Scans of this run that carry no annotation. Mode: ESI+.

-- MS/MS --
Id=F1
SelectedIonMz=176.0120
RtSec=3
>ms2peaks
(97.0086 100)
(106.9922 78)
(125.0022 46)
(116.9760 38)
(78.9988 29)
(148.0174 7)
(63.0054 5)
(130.0072 5)
(152.9964 4)

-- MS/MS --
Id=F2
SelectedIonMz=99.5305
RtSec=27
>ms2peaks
(97.0085 100)
(60.0478 57)
(59.0526 17)
(56.9686 11)
(57.0745 8)
(61.0320 8)
(88.0249 7)
(80.9943 7)
(61.0520 5)

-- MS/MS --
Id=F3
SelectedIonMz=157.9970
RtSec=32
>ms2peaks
(56.9688 100)
(138.9905 88)
(84.9610 72)
(97.0080 37)
(58.0690 32)
(125.0020 29)
(120.9808 17)
(108.9582 13)
(97.9918 13)
(134.0120 13)
(106.9917 12)
(126.9682 12)
(102.9706 12)
(130.9812 11)
(116.9659 9)
(74.9775 7)
(131.9732 6)
(113.9633 6)
(113.0369 6)
(92.9866 6)
(105.0380 5)
(85.0658 5)
(80.9464 5)
(81.0709 4)
(122.0403 4)
(60.9608 4)
(154.9610 4)

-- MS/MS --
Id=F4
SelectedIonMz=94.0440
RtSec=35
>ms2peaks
(80.0362 100)
(71.0316 57)
(59.0014 18)
(81.0350 16)
(77.0102 13)
(89.0409 10)
(72.0303 8)
(82.0152 7)
(62.0272 5)
(83.0396 4)

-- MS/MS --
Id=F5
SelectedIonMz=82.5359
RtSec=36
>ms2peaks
(80.0362 100)
(71.0316 27)
(81.0354 20)
(59.0016 7)
(78.0347 5)

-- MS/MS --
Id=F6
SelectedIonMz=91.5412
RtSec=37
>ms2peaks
(80.0362 100)
(71.0317 50)
(89.0410 13)
(81.0352 8)
(82.0152 8)
(56.9686 6)
(59.0014 6)
(62.0272 5)

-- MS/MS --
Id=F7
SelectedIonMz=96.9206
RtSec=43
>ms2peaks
(95.0194 100)
(59.0010 20)
(77.0109 16)
(80.9478 9)

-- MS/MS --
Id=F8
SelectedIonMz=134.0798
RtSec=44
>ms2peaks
(58.0690 100)
(80.0363 27)
(71.0316 12)
(134.0800 11)
(72.0833 7)
(62.0634 7)
(89.0408 4)
(116.0704 4)
(73.0308 4)

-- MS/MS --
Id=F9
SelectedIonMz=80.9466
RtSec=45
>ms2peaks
(64.0008 100)
(79.0229 32)
(61.0141 11)
(65.9964 9)
(47.0003 9)

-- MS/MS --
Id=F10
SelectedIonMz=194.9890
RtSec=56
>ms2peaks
(146.0287 100)
(128.0185 58)
(149.0074 49)
(110.0088 48)
(118.0349 38)
(125.0023 38)
(106.9920 23)
(147.0299 20)
(97.0083 18)
(172.9872 17)
(150.0086 16)
(153.0382 14)
(148.0265 13)
(116.9664 12)
(111.0096 12)
(123.0134 11)
(80.9469 11)
(174.9745 11)
(169.0443 10)
(158.0014 7)
(79.0227 7)
(136.9667 7)
(154.9781 7)
(59.0527 7)
(143.0112 7)
(129.0197 7)
(112.0070 6)
(185.0040 6)
(132.0026 5)
(130.0167 5)
(100.0251 5)
(119.0358 5)
(122.0199 5)
(130.9806 5)
(116.0055 5)
(45.0389 5)

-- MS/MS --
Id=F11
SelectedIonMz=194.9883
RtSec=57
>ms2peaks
(146.0290 100)
(128.0184 41)
(110.0090 34)
(149.0070 23)
(125.0025 21)
(106.9918 20)
(118.0349 18)
(147.0304 17)
(123.0138 14)
(116.9760 12)
(97.0082 12)
(172.9877 11)
(150.0087 10)
(169.0442 8)
(111.0100 7)
(176.0123 6)
(80.9465 6)
(130.9814 6)
(129.0196 6)
(154.9761 6)
(130.0160 6)
(100.0245 5)
(132.0031 5)
(112.0066 5)
(140.0018 5)
(144.9592 5)
(120.0331 5)

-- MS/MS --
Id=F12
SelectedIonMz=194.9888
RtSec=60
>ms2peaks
(146.0287 100)
(149.0072 43)
(110.0088 42)
(128.0185 38)
(125.0021 35)
(118.0345 34)
(106.9924 30)
(150.0132 19)
(123.0135 17)
(172.9888 17)
(147.0298 17)
(148.0258 16)
(97.0082 15)
(129.0197 13)
(116.9760 9)
(111.0084 7)
(132.0029 7)
(176.0125 7)
(80.9482 7)
(158.0008 6)
(169.0437 6)
(174.9743 6)
(120.0322 5)
(112.0053 5)
(166.0284 5)
(144.9592 5)
(130.9805 5)
(78.9984 4)
(122.0194 4)
(154.9790 4)
(144.9968 4)
(119.0355 4)

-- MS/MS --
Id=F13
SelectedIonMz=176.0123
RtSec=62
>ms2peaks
(106.9921 100)
(97.0085 91)
(125.0020 77)
(116.9759 47)
(78.9988 20)
(148.0175 16)
(146.0289 8)
(130.0072 8)
(152.9966 7)
(123.0136 7)
(143.0123 6)
(120.0233 5)
(176.0124 5)
(110.0092 4)
(128.0187 4)

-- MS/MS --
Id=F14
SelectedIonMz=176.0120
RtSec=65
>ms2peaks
(97.0083 100)
(106.9921 97)
(125.0019 69)
(116.9759 50)
(78.9988 22)
(148.0175 14)
(152.9960 8)
(146.0287 7)
(130.0070 6)
(143.0116 6)
(134.9861 5)
(72.9886 4)

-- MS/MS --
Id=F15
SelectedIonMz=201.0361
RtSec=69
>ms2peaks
(125.0020 100)
(106.9920 84)
(116.9759 41)
(97.0085 35)
(176.0115 22)
(158.0019 19)
(184.9671 13)
(143.0120 11)
(148.0174 8)
(84.9613 7)
(138.9901 6)
(174.9839 6)
(194.9889 5)
(78.9987 5)
(134.9855 5)
(176.9781 4)
(152.9958 4)
(112.0067 4)

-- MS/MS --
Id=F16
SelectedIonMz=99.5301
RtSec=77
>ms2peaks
(97.0081 100)
(60.0481 52)
(56.9683 13)
(78.9981 7)
(60.9896 5)

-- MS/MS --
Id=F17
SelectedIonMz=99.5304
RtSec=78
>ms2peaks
(97.0088 100)
(60.0478 36)
(59.0524 21)
(80.9749 11)
(58.0328 6)
(88.0241 5)

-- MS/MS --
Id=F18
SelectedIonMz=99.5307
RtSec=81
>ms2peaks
(97.0082 100)
(60.0478 60)
(59.0522 13)
(56.9687 12)
(81.0191 12)

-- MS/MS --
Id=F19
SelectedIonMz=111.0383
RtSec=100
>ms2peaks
(56.9687 100)
(97.0290 18)
(88.0249 10)
(74.9774 9)
(96.0105 6)
(87.0057 5)

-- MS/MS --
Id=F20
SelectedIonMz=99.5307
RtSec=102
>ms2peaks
(97.0082 100)
(60.0480 37)
(56.9693 13)
(95.0184 5)
(80.9939 5)
(55.0584 5)
(74.0620 4)

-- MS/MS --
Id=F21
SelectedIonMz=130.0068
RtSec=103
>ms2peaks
(96.0101 100)
(97.0290 75)
(87.0055 74)
(56.9687 67)
(113.9636 42)
(88.0246 35)
(105.0154 19)
(95.0112 11)
(122.9633 10)
(78.0006 9)
(72.9396 8)
(126.9678 8)
(90.9485 5)
(99.0143 5)
(74.9773 4)
(68.9965 4)

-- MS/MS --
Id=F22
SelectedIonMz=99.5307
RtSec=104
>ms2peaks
(97.0085 100)
(60.0479 35)
(56.9685 32)
(82.0662 6)
(80.9750 5)
(69.0152 5)

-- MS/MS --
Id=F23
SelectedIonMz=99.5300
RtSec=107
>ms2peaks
(97.0083 100)
(60.0479 40)
(55.0595 15)
(81.0173 6)
(80.9748 6)
(56.0555 6)
(62.9323 5)

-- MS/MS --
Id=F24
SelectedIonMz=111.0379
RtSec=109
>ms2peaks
(56.9687 100)
(97.0291 12)
(74.9777 7)
(88.0246 6)
(105.0150 5)

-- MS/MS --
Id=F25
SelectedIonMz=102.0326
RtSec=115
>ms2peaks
(60.0479 100)
(100.0771 43)
(59.0527 37)
(45.0386 29)
(58.0703 19)
(95.0192 17)
(89.0415 13)
(88.0276 12)
(74.0605 11)
(56.9679 10)
(61.0432 8)
(71.0321 7)
(78.9974 6)
(55.0565 5)

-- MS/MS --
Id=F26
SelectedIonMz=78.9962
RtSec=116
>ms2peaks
(64.0009 100)
(61.0141 16)
(47.0004 10)

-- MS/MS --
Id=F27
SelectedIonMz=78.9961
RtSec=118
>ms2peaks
(64.0011 100)
(47.0004 14)
(61.0140 9)

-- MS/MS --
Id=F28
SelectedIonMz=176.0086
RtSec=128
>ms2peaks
(97.0084 100)
(106.9921 82)
(125.0021 46)
(116.9759 40)
(78.9988 27)
(148.0175 8)
(63.0053 6)
(130.0073 5)
(152.9964 4)

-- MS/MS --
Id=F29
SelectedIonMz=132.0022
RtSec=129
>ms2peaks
(56.9688 100)
(96.0103 84)
(87.0054 70)
(97.0292 66)
(113.9637 37)
(88.0246 30)
(105.0152 25)
(126.9683 21)
(108.9586 18)
(72.9391 14)
(78.0008 13)
(99.0143 10)
(79.0196 10)
(116.9655 6)
(70.0674 5)

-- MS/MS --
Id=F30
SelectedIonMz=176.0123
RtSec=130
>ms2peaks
(97.0085 100)
(106.9921 87)
(125.0021 50)
(116.9760 44)
(78.9987 28)
(148.0176 9)
(130.0072 6)
(63.0053 5)
(152.9962 4)

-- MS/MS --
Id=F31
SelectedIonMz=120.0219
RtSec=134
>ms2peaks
(97.0085 100)
(79.0229 29)
(120.0233 28)
(97.0293 13)
(102.0135 9)
(88.0245 8)
(56.9689 6)
(60.9899 6)
(64.0011 5)

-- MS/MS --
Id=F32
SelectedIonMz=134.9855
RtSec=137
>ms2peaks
(56.9686 100)
(80.0362 56)
(89.0408 29)
(71.0318 18)
(94.0463 12)
(81.0351 9)
(116.9651 8)
(97.0091 5)
(82.0159 5)

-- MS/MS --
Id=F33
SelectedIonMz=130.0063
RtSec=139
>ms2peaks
(96.0103 100)
(97.0296 84)
(87.0056 82)
(56.9686 68)
(88.0244 47)
(113.9636 45)
(105.0154 27)
(78.0009 10)
(79.0204 10)
(126.9685 8)
(122.9638 8)
(90.9484 6)
(68.9965 5)
(72.9392 5)
(111.9669 5)
(106.0154 5)
(110.9962 5)
(57.0740 4)

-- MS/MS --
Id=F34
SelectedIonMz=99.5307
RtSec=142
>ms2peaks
(97.0082 100)
(60.0477 51)
(59.0522 15)
(80.9759 11)
(56.9696 11)
(88.0248 8)

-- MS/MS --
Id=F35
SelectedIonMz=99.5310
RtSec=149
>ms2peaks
(97.0083 100)
(60.0479 39)
(56.9685 14)
(80.9754 12)
(58.0317 5)

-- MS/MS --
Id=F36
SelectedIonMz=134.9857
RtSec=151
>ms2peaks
(56.9688 100)
(80.0365 58)
(89.0410 23)
(71.0316 15)
(94.0460 14)
(116.9660 8)
(81.0354 8)
(92.0449 7)
(97.0084 7)
(74.9778 6)
(90.0395 4)

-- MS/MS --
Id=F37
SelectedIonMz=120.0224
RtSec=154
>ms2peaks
(97.0086 100)
(120.0237 29)
(79.0229 26)
(97.0297 16)
(88.0247 12)
(56.9688 9)
(102.0135 9)
(78.9987 5)
(64.0010 4)

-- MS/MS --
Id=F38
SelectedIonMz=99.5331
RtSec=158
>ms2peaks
(97.0085 100)
(60.0474 36)
(56.9691 21)
(59.0533 12)
(78.9984 6)
(80.9754 5)

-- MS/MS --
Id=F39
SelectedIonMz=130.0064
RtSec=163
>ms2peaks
(96.0101 100)
(97.0293 67)
(87.0055 54)
(88.0246 47)
(56.9687 47)
(113.9635 27)
(105.0146 12)
(79.0199 11)
(74.0987 10)
(78.0008 7)
(122.0196 7)
(95.0121 6)
(111.0384 6)
(110.0197 5)
(99.0140 4)

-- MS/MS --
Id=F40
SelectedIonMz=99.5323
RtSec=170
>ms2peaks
(97.0084 100)
(60.0486 20)
(56.9694 9)
(80.9751 5)

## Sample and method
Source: Taonia atomaria
Instrument: LCMS-qTOF
Preparation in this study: Algal surface extracted for 5 s in methanol; analysed by LC-qTOF mass spectrometry.
Material: algal surface extract
Extract: methanol, 5 s surface dip
Dataset: Taonia atomaria EMPREINTES project
Tags: Seaweed Surface Metabolomics
Accession: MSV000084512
